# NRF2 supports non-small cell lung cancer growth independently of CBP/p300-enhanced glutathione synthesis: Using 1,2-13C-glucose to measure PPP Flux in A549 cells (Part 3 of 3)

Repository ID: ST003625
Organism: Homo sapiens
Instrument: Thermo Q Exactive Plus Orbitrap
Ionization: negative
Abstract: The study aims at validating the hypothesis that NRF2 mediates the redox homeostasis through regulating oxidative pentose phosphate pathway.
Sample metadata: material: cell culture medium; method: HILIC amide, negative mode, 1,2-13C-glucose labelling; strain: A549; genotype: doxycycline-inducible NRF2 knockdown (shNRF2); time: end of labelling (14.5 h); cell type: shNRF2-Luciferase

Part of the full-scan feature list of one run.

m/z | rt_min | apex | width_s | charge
222.952 | 1.11 | 8.0e4 | 3 | -
221.081 | 1.11 | 1.4e5 | 3 | -
213.882 | 1.11 | 1.2e5 | 3 | -
159.918 | 1.11 | 8.1e4 | 3 | -
401.899 | 1.11 | 7.7e4 | 3 | -
129.975 | 1.11 | 7.5e4 | 3 | -
229.919 | 1.11 | 7.5e4 | 3 | -
129.055 | 1.12 | 1.2e6 | 1 | -
223.872 | 1.12 | 3.9e5 | 3 | -
240.902 | 1.12 | 3.6e5 | 2 | -
392.846 | 1.12 | 2.5e5 | 15 | -
116.933 | 1.12 | 2.3e5 | 3 | -
200.128 | 1.12 | 1.7e5 | 2 | -
316.921 | 1.12 | 7.1e4 | 3 | -
119.034 | 1.12 | 1.6e6 | 4 | -
161.913 | 1.12 | 1.5e6 | 3 | -
134.894 | 1.12 | 1.1e6 | 1 | -
136.890 | 1.12 | 3.6e5 | 5 | -
245.894 | 1.12 | 2.9e5 | 3 | -
159.886 | 1.12 | 1.0e5 | 3 | -
250.892 | 1.12 | 9.3e4 | 2 | -
307.155 | 1.12 | 8.1e4 | 2 | -
353.049 | 1.12 | 8.8e5 | 2 | 1
243.899 | 1.12 | 7.3e5 | 3 | -
221.874 | 1.12 | 5.4e5 | 3 | -
132.867 | 1.12 | 3.3e5 | 8 | -
169.876 | 1.12 | 2.3e5 | 3 | -
199.144 | 1.12 | 2.2e5 | 2 | -
162.913 | 1.12 | 2.2e5 | 3 | -
135.894 | 1.12 | 1.8e5 | 5 | -
562.874 | 1.12 | 1.7e5 | 3 | -
219.977 | 1.12 | 1.4e5 | 2 | -
287.197 | 1.12 | 1.2e5 | 2 | -
606.851 | 1.12 | 1.1e5 | 3 | -
313.239 | 1.12 | 1.0e5 | 6 | -
197.851 | 1.12 | 9.5e4 | 3 | -
243.196 | 1.12 | 7.6e4 | 3 | -
417.873 | 1.12 | 7.5e4 | 2 | -
323.961 | 1.12 | 7.3e4 | 12 | -
370.916 | 1.12 | 7.0e4 | 13 | -
134.893 | 1.13 | 1.2e6 | 6 | -
315.254 | 1.13 | 6.6e5 | 3 | 1
259.166 | 1.13 | 6.0e5 | 3 | 1
401.088 | 1.13 | 4.8e5 | 3 | 1
213.149 | 1.13 | 2.0e5 | 7 | -
390.847 | 1.13 | 2.0e5 | 10 | -
115.919 | 1.13 | 1.7e5 | 3 | -
231.943 | 1.13 | 1.6e5 | 3 | -
464.083 | 1.13 | 1.4e5 | 2 | -
245.150 | 1.13 | 1.4e5 | 2 | -
169.086 | 1.13 | 1.3e5 | 3 | -
604.851 | 1.13 | 1.2e5 | 5 | -
438.026 | 1.13 | 8.2e4 | 2 | -
277.111 | 1.13 | 7.8e4 | 3 | -
148.969 | 1.13 | 1.5e5 | 6 | -
162.939 | 1.13 | 1.4e5 | 5 | -
211.097 | 1.13 | 1.3e5 | 4 | -
378.249 | 1.13 | 1.3e5 | 2 | -
329.099 | 1.13 | 9.2e4 | 2 | -
450.250 | 1.13 | 7.3e4 | 3 | -
196.852 | 1.14 | 2.9e5 | 4 | -
63.991 | 1.14 | 1.4e5 | 6 | -
302.985 | 1.14 | 8.9e4 | 6 | -
458.010 | 1.14 | 2.0e5 | 3 | 1
387.254 | 1.14 | 1.9e5 | 3 | -
243.018 | 1.14 | 1.3e5 | 2 | -
136.862 | 1.14 | 9.2e4 | 7 | -
62.984 | 1.14 | 7.2e4 | 8 | -
209.118 | 1.15 | 1.2e6 | 3 | 1
143.107 | 1.15 | 8.4e5 | 6 | 1
242.007 | 1.15 | 2.5e5 | 2 | -
560.875 | 1.15 | 2.2e5 | 6 | -
226.006 | 1.15 | 2.0e5 | 2 | -
239.032 | 1.15 | 1.3e5 | 3 | -
122.024 | 1.15 | 1.1e5 | 3 | -
303.039 | 1.15 | 1.0e5 | 2 | -
225.007 | 1.15 | 1.6e6 | 2 | 1
306.014 | 1.15 | 7.5e5 | 2 | -
249.100 | 1.15 | 5.5e5 | 4 | -
199.133 | 1.15 | 2.2e5 | 7 | -
62.003 | 1.15 | 2.0e5 | 4 | -
307.013 | 1.15 | 1.7e5 | 1 | -
253.144 | 1.15 | 1.6e5 | 3 | -
382.012 | 1.15 | 1.6e5 | 2 | -
214.033 | 1.15 | 1.1e5 | 3 | -
221.118 | 1.15 | 9.2e4 | 2 | -
278.995 | 1.15 | 9.1e4 | 3 | -
308.011 | 1.15 | 8.3e4 | 2 | -
227.041 | 1.15 | 7.8e4 | 2 | -
167.019 | 1.15 | 2.2e5 | 2 | -
88.003 | 1.15 | 7.3e4 | 2 | -
142.040 | 1.15 | 7.0e4 | 12 | -
119.016 | 1.16 | 1.1e6 | 7 | -
211.058 | 1.16 | 1.5e5 | 3 | -
82.040 | 1.16 | 1.1e5 | 7 | -
159.914 | 1.16 | 8.0e4 | 22 | -
229.181 | 1.16 | 7.6e4 | 3 | -
151.042 | 1.17 | 2.3e5 | 2 | -
314.995 | 1.17 | 1.2e5 | 17 | -
237.950 | 1.17 | 7.3e4 | 4 | -
116.971 | 1.18 | 7.2e4 | 4 | -
119.034 | 1.19 | 1.6e6 | 2 | -
135.970 | 1.19 | 1.1e6 | 4 | -
129.091 | 1.19 | 8.3e5 | 29 | -
248.846 | 1.19 | 5.2e5 | 4 | -
133.991 | 1.19 | 2.5e5 | 3 | -
187.046 | 1.19 | 1.1e5 | 4 | -
120.019 | 1.19 | 8.3e4 | 6 | -
164.034 | 1.19 | 7.9e4 | 3 | -
282.252 | 1.19 | 7.4e4 | 16 | -
313.931 | 1.19 | 1.8e5 | 5 | -
272.883 | 1.19 | 1.8e5 | 4 | -
90.018 | 1.19 | 8.1e4 | 7 | -
106.040 | 1.20 | 1.7e6 | 2 | 1
119.946 | 1.20 | 2.5e5 | 4 | -
97.039 | 1.20 | 1.5e5 | 29 | -
146.907 | 1.20 | 1.5e5 | 3 | -
106.040 | 1.20 | 1.6e6 | 3 | 1
119.016 | 1.20 | 9.9e5 | 2 | -
115.002 | 1.20 | 5.3e5 | 7 | -
95.951 | 1.20 | 2.1e5 | 3 | -
201.113 | 1.20 | 1.0e5 | 3 | -
127.947 | 1.20 | 1.0e5 | 4 | -
585.328 | 1.20 | 8.6e4 | 2 | -
117.927 | 1.21 | 5.3e5 | 40 | -
305.082 | 1.21 | 2.0e5 | 6 | 1
285.207 | 1.21 | 9.0e4 | 6 | -
149.023 | 1.21 | 7.1e4 | 6 | -
129.091 | 1.21 | 1.4e6 | 2 | 1
166.061 | 1.21 | 9.9e4 | 2 | -
83.024 | 1.22 | 8.3e5 | 26 | -
267.090 | 1.22 | 6.3e5 | 66 | 1
94.994 | 1.22 | 2.2e5 | 2 | -
112.954 | 1.22 | 1.9e5 | 4 | -
270.207 | 1.22 | 1.2e5 | 2 | -
147.011 | 1.22 | 1.1e5 | 7 | -
238.040 | 1.22 | 7.7e4 | 3 | -
215.165 | 1.22 | 1.2e5 | 1 | -
107.035 | 1.22 | 7.0e4 | 5 | -
265.075 | 1.22 | 7.3e5 | 66 | 1
249.100 | 1.22 | 4.9e5 | 4 | -
124.990 | 1.22 | 2.1e5 | 4 | -
354.086 | 1.22 | 1.3e5 | 5 | -
94.029 | 1.22 | 7.9e4 | 3 | -
575.222 | 1.23 | 1.3e6 | 2 | 1
115.039 | 1.23 | 1.2e6 | 1 | -
295.155 | 1.23 | 3.3e5 | 2 | -
512.226 | 1.23 | 3.1e5 | 2 | 1
140.985 | 1.23 | 3.0e5 | 3 | -
154.993 | 1.23 | 2.8e5 | 7 | -
433.016 | 1.23 | 2.6e5 | 2 | 1
415.095 | 1.23 | 1.8e5 | 2 | -
61.019 | 1.23 | 1.8e5 | 4 | -
471.126 | 1.23 | 1.4e5 | 1 | -
358.151 | 1.23 | 1.4e5 | 1 | -
197.092 | 1.23 | 1.1e5 | 8 | -
152.985 | 1.23 | 7.5e4 | 2 | -
289.102 | 1.23 | 1.3e6 | 2 | 1
396.087 | 1.23 | 9.0e5 | 2 | 1
548.203 | 1.23 | 7.4e5 | 2 | 1
215.014 | 1.23 | 5.0e5 | 3 | -
171.113 | 1.23 | 3.9e5 | 1 | -
136.990 | 1.23 | 3.6e5 | 3 | -
418.069 | 1.23 | 2.4e5 | 2 | -
443.958 | 1.23 | 2.1e5 | 2 | -
507.056 | 1.23 | 1.7e5 | 2 | -
498.290 | 1.23 | 1.1e5 | 2 | -
168.102 | 1.23 | 1.1e5 | 2 | -
429.079 | 1.23 | 9.8e4 | 2 | -
99.007 | 1.23 | 9.0e4 | 2 | -
369.068 | 1.23 | 8.7e4 | 1 | -
120.015 | 1.23 | 7.3e4 | 12 | -
249.001 | 1.23 | 7.0e4 | 3 | -
329.233 | 1.24 | 1.4e6 | 2 | 1
231.135 | 1.24 | 1.2e6 | 1 | 1
119.016 | 1.24 | 1.0e6 | 2 | -
305.096 | 1.24 | 4.1e5 | 1 | -
185.117 | 1.24 | 3.2e5 | 5 | -
217.119 | 1.24 | 3.2e5 | 1 | -
211.097 | 1.24 | 3.0e5 | 2 | -
398.124 | 1.24 | 1.9e5 | 2 | -
101.034 | 1.24 | 1.8e5 | 3 | -
159.065 | 1.24 | 1.7e5 | 9 | -
392.229 | 1.24 | 1.6e5 | 2 | -
255.121 | 1.24 | 1.6e5 | 2 | -
371.328 | 1.24 | 1.3e5 | 2 | -
200.999 | 1.24 | 1.2e5 | 3 | -
201.149 | 1.24 | 1.1e5 | 2 | -
195.102 | 1.24 | 1.1e5 | 2 | -
197.118 | 1.24 | 1.1e5 | 2 | -
241.144 | 1.24 | 1.0e5 | 2 | -
128.045 | 1.24 | 9.9e4 | 2 | -
365.210 | 1.24 | 9.5e4 | 1 | -
287.223 | 1.24 | 9.1e4 | 1 | -
285.126 | 1.24 | 8.6e4 | 2 | -
88.011 | 1.24 | 7.9e5 | 2 | -
101.023 | 1.24 | 7.4e5 | 2 | 1
303.013 | 1.24 | 2.7e5 | 4 | -
169.877 | 1.24 | 2.6e5 | 9 | -
383.991 | 1.24 | 2.5e5 | 1 | 1
148.032 | 1.24 | 2.3e5 | 2 | -
255.114 | 1.24 | 2.2e5 | 1 | -
208.054 | 1.24 | 2.1e5 | 2 | -
89.023 | 1.24 | 2.0e5 | 4 | -
187.133 | 1.24 | 1.4e5 | 2 | -
356.972 | 1.24 | 1.4e5 | 1 | -
261.109 | 1.24 | 1.3e5 | 1 | -
159.102 | 1.24 | 1.3e5 | 3 | -
327.087 | 1.24 | 1.3e5 | 6 | -
229.134 | 1.24 | 1.3e5 | 2 | -
223.097 | 1.24 | 1.0e5 | 3 | -
227.128 | 1.24 | 9.9e4 | 3 | -
225.113 | 1.24 | 9.8e4 | 2 | -
185.081 | 1.24 | 9.7e4 | 4 | -
185.045 | 1.24 | 7.3e4 | 3 | -
143.034 | 1.24 | 7.1e4 | 4 | -
278.153 | 1.24 | 7.1e4 | 1 | -
115.075 | 1.25 | 1.2e6 | 4 | 1
370.108 | 1.25 | 5.0e5 | 2 | 1
71.013 | 1.25 | 1.9e5 | 9 | -
305.172 | 1.25 | 1.7e5 | 2 | -
361.150 | 1.25 | 1.5e5 | 1 | -
187.060 | 1.25 | 1.4e5 | 2 | -
402.359 | 1.25 | 1.1e5 | 2 | -
343.089 | 1.25 | 1.0e5 | 2 | -
549.104 | 1.25 | 9.3e4 | 2 | -
183.102 | 1.25 | 8.7e4 | 3 | -
274.048 | 1.25 | 8.4e4 | 2 | -
257.939 | 1.25 | 8.2e4 | 5 | -
295.042 | 1.25 | 7.9e4 | 1 | -
181.086 | 1.25 | 7.9e4 | 2 | -
213.113 | 1.25 | 7.4e4 | 3 | -
355.081 | 1.25 | 7.0e4 | 3 | -
298.060 | 1.25 | 1.2e5 | 4 | -
125.899 | 1.25 | 1.0e5 | 2 | -
330.032 | 1.26 | 8.3e5 | 5 | 1
425.123 | 1.26 | 2.0e5 | 5 | 1
305.010 | 1.26 | 1.1e5 | 4 | -
299.006 | 1.26 | 8.0e4 | 17 | -
180.041 | 1.26 | 7.4e4 | 25 | -
202.987 | 1.26 | 5.2e5 | 64 | -
249.025 | 1.26 | 2.5e5 | 9 | -
278.000 | 1.26 | 1.9e5 | 6 | -
286.912 | 1.26 | 1.4e5 | 7 | -
220.995 | 1.26 | 8.9e4 | 8 | -
227.092 | 1.26 | 7.7e4 | 2 | -
248.846 | 1.26 | 4.3e5 | 5 | -
85.028 | 1.26 | 2.0e5 | 5 | -
327.057 | 1.26 | 1.5e5 | 7 | -
232.979 | 1.26 | 1.5e5 | 5 | -
302.055 | 1.26 | 1.5e5 | 17 | -
196.010 | 1.26 | 1.3e5 | 3 | -
237.950 | 1.26 | 8.9e4 | 6 | -
169.874 | 1.26 | 7.7e4 | 7 | -
202.020 | 1.26 | 7.7e4 | 2 | -
129.018 | 1.27 | 8.0e5 | 3 | 1
201.025 | 1.27 | 2.5e5 | 12 | -
154.946 | 1.27 | 1.7e5 | 9 | -
250.981 | 1.27 | 8.3e4 | 7 | -
119.016 | 1.28 | 1.1e6 | 6 | -
130.991 | 1.28 | 8.5e5 | 1 | -
173.003 | 1.28 | 1.9e5 | 6 | -
132.028 | 1.28 | 1.7e5 | 3 | -
89.042 | 1.28 | 1.3e5 | 4 | -
133.032 | 1.28 | 1.2e5 | 4 | -
314.930 | 1.28 | 1.0e5 | 8 | -
172.957 | 1.28 | 9.0e5 | 9 | -
134.035 | 1.28 | 6.5e5 | 4 | -
313.931 | 1.28 | 2.8e5 | 35 | -
196.994 | 1.28 | 2.5e5 | 21 | -
232.924 | 1.28 | 1.7e5 | 24 | -
153.030 | 1.28 | 1.3e5 | 8 | -
173.957 | 1.28 | 1.1e5 | 4 | -
348.042 | 1.28 | 9.3e4 | 7 | -
292.946 | 1.28 | 7.5e4 | 22 | -
135.970 | 1.29 | 1.0e6 | 3 | -
87.007 | 1.29 | 5.9e5 | 3 | -
116.971 | 1.29 | 1.4e5 | 6 | -
211.931 | 1.29 | 7.9e4 | 1 | -
174.954 | 1.29 | 7.4e4 | 7 | -
121.028 | 1.29 | 1.4e6 | 2 | -
235.953 | 1.29 | 9.7e5 | 37 | -
328.070 | 1.29 | 1.2e5 | 6 | -
87.035 | 1.29 | 7.5e4 | 2 | -
369.097 | 1.30 | 7.0e4 | 12 | -
213.055 | 1.30 | 1.9e5 | 9 | 1
121.028 | 1.31 | 1.5e6 | 3 | 1
145.050 | 1.31 | 1.5e5 | 6 | -
248.843 | 1.31 | 3.2e5 | 2 | -
157.050 | 1.32 | 1.6e5 | 3 | -
229.039 | 1.32 | 9.1e4 | 9 | -
80.915 | 1.32 | 1.6e6 | 1 | -
248.849 | 1.33 | 4.2e5 | 3 | -
140.918 | 1.33 | 8.7e4 | 5 | -
215.781 | 1.34 | 1.1e5 | 4 | -
165.893 | 1.34 | 5.1e5 | 5 | -
213.825 | 1.34 | 2.7e5 | 6 | -
257.733 | 1.34 | 1.4e5 | 3 | -
178.843 | 1.34 | 1.3e5 | 3 | -
348.960 | 1.34 | 1.1e5 | 3 | -
346.962 | 1.34 | 9.7e4 | 4 | -
169.849 | 1.34 | 9.0e4 | 5 | -
332.859 | 1.34 | 9.0e4 | 5 | -
392.819 | 1.34 | 8.9e4 | 5 | -
119.034 | 1.35 | 1.8e6 | 2 | -
130.991 | 1.35 | 9.0e5 | 3 | -
249.100 | 1.35 | 5.1e5 | 8 | -
254.882 | 1.35 | 3.9e5 | 4 | -
252.884 | 1.35 | 3.6e5 | 5 | -
68.013 | 1.35 | 1.6e5 | 30 | -
213.783 | 1.35 | 1.5e5 | 6 | -
268.740 | 1.35 | 1.5e5 | 5 | -
142.916 | 1.35 | 9.3e4 | 5 | -
168.066 | 1.35 | 7.8e4 | 5 | -
294.931 | 1.35 | 7.7e4 | 3 | -
127.000 | 1.35 | 9.6e5 | 35 | -
180.841 | 1.35 | 9.8e4 | 4 | -
398.034 | 1.35 | 8.6e4 | 3 | -
163.895 | 1.36 | 5.2e5 | 5 | -
215.824 | 1.36 | 2.3e5 | 6 | -
259.731 | 1.36 | 1.5e5 | 4 | -
176.816 | 1.36 | 9.3e4 | 6 | -
330.862 | 1.36 | 7.7e4 | 5 | -
266.741 | 1.36 | 1.5e5 | 5 | -
264.742 | 1.36 | 7.3e4 | 3 | -
211.826 | 1.37 | 2.2e5 | 6 | -
436.795 | 1.37 | 2.2e5 | 7 | -
434.797 | 1.37 | 1.5e5 | 7 | -
222.764 | 1.37 | 8.7e4 | 5 | -
303.886 | 1.37 | 7.9e4 | 4 | -
301.889 | 1.37 | 7.1e4 | 5 | -
119.016 | 1.37 | 1.0e6 | 2 | -
140.985 | 1.37 | 3.2e5 | 16 | -
438.794 | 1.37 | 1.3e5 | 7 | -
178.814 | 1.37 | 1.0e5 | 5 | -
211.786 | 1.37 | 9.1e4 | 4 | -
249.002 | 1.37 | 9.1e4 | 3 | -
135.970 | 1.38 | 1.0e6 | 3 | -
121.028 | 1.39 | 1.2e6 | 11 | -
130.991 | 1.39 | 1.0e6 | 4 | -
228.160 | 1.39 | 1.2e5 | 10 | -
135.970 | 1.40 | 1.0e6 | 6 | -
119.034 | 1.41 | 1.7e6 | 5 | -
92.024 | 1.41 | 2.1e5 | 18 | -
116.971 | 1.41 | 1.0e5 | 15 | -
268.094 | 1.41 | 8.7e4 | 5 | -
125.042 | 1.41 | 1.7e5 | 34 | -
122.024 | 1.41 | 1.6e5 | 7 | -
169.876 | 1.41 | 1.3e5 | 2 | -
227.092 | 1.41 | 9.2e4 | 8 | -
248.956 | 1.41 | 3.0e5 | 137 | -
248.948 | 1.41 | 9.6e4 | 14 | -
147.962 | 1.41 | 7.7e4 | 7 | -
297.957 | 1.41 | 7.7e4 | 2 | -
249.103 | 1.42 | 4.4e5 | 3 | -
223.019 | 1.42 | 1.4e5 | 6 | -
106.040 | 1.43 | 7.5e5 | 12 | -
95.980 | 1.43 | 8.9e4 | 4 | -
249.006 | 1.43 | 7.5e4 | 2 | -
249.097 | 1.44 | 4.1e5 | 2 | -
132.922 | 1.44 | 9.3e4 | 6 | -
169.876 | 1.44 | 2.1e5 | 2 | -
119.034 | 1.45 | 1.6e6 | 5 | -
248.846 | 1.45 | 5.5e5 | 8 | -
72.992 | 1.45 | 3.9e5 | 17 | -
248.952 | 1.46 | 1.7e5 | 38 | -
350.255 | 1.46 | 1.5e5 | 6 | -
60.017 | 1.46 | 3.3e5 | 2 | -
100.003 | 1.47 | 2.7e5 | 17 | -
249.002 | 1.48 | 1.0e5 | 4 | -
256.961 | 1.49 | 9.8e4 | 15 | -
249.100 | 1.49 | 5.2e5 | 6 | -
168.998 | 1.49 | 2.8e5 | 8 | -
262.988 | 1.49 | 9.1e4 | 22 | -
118.917 | 1.49 | 7.2e4 | 10 | -
111.080 | 1.49 | 1.2e5 | 12 | -
145.086 | 1.49 | 1.1e5 | 8 | -
122.023 | 1.49 | 7.6e4 | 1 | -
130.991 | 1.50 | 8.3e5 | 4 | -
349.251 | 1.50 | 6.5e5 | 11 | -
229.020 | 1.50 | 9.1e4 | 8 | -
248.984 | 1.51 | 7.8e5 | 82 | -
138.030 | 1.51 | 8.1e4 | 5 | -
365.267 | 1.51 | 7.2e4 | 3 | -
169.876 | 1.52 | 2.3e5 | 7 | -
266.078 | 1.52 | 8.5e4 | 1 | -
155.070 | 1.53 | 3.3e5 | 15 | -
143.020 | 1.53 | 7.9e4 | 36 | -
146.907 | 1.54 | 1.4e5 | 4 | -
248.948 | 1.54 | 1.1e5 | 21 | -
248.846 | 1.54 | 5.4e5 | 5 | -
248.962 | 1.55 | 7.4e5 | 50 | -
210.025 | 1.55 | 2.2e5 | 6 | -
183.006 | 1.56 | 3.1e5 | 7 | -
371.255 | 1.56 | 1.4e5 | 13 | -
128.045 | 1.56 | 7.4e4 | 17 | -
137.023 | 1.56 | 7.2e4 | 4 | -
147.945 | 1.56 | 7.6e4 | 9 | -
119.034 | 1.56 | 1.7e6 | 8 | -
130.991 | 1.56 | 9.8e5 | 4 | -
